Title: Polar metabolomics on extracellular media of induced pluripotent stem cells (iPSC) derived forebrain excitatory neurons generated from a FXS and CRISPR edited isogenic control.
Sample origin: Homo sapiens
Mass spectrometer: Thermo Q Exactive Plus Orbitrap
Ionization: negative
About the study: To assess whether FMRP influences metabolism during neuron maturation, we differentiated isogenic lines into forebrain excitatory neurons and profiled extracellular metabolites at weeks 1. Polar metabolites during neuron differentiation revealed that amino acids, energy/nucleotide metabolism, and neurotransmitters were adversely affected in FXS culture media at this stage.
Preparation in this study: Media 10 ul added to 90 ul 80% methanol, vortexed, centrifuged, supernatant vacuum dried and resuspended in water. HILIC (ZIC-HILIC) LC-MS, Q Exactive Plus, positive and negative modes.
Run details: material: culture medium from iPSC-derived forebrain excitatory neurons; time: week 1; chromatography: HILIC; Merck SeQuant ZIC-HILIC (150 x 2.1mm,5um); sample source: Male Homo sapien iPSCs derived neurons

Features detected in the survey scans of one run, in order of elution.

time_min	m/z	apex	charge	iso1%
16.02	153.066	3.7e4	-	-
16.02	201.089	3.6e4	-	-
16.02	222.078	3.6e4	-	-
16.02	159.893	3.5e4	-	-
16.02	233.068	3.3e4	-	-
16.02	281.116	3.3e4	-	-
16.02	185.057	3.2e4	-	-
16.02	106.048	3.2e4	-	-
16.02	93.019	3.1e4	-	-
16.02	279.100	3.1e4	-	-
16.02	192.041	3.1e4	-	-
16.02	266.116	3.0e4	-	-
16.02	224.058	3.0e4	-	-
16.02	121.059	3.0e4	-	-
16.02	227.093	2.9e4	-	-
16.02	139.062	2.9e4	-	-
16.02	274.095	2.8e4	-	-
16.05	163.039	4.1e4	-	-
16.09	74.992	1.5e5	-	-
16.14	192.041	3.6e4	-	-
16.14	195.067	3.5e4	-	-
16.14	186.041	2.9e4	-	-
16.14	141.020	2.9e4	-	-
16.17	117.020	1.5e5	-	-
16.17	89.013	1.0e5	-	-
16.17	244.084	7.6e4	-	-
16.17	118.004	6.2e4	-	-
16.17	220.084	5.9e4	-	-
16.17	158.055	5.6e4	-	-
16.17	132.031	4.1e4	-	-
16.17	131.043	3.9e4	-	-
16.17	149.082	3.5e4	-	-
16.17	164.057	3.5e4	-	-
16.17	174.030	3.5e4	-	-
16.17	187.098	3.4e4	-	-
16.17	144.066	3.3e4	-	-
16.17	136.039	3.3e4	-	-
16.17	168.077	3.2e4	-	-
16.17	124.014	3.2e4	-	-
16.17	197.058	3.2e4	-	-
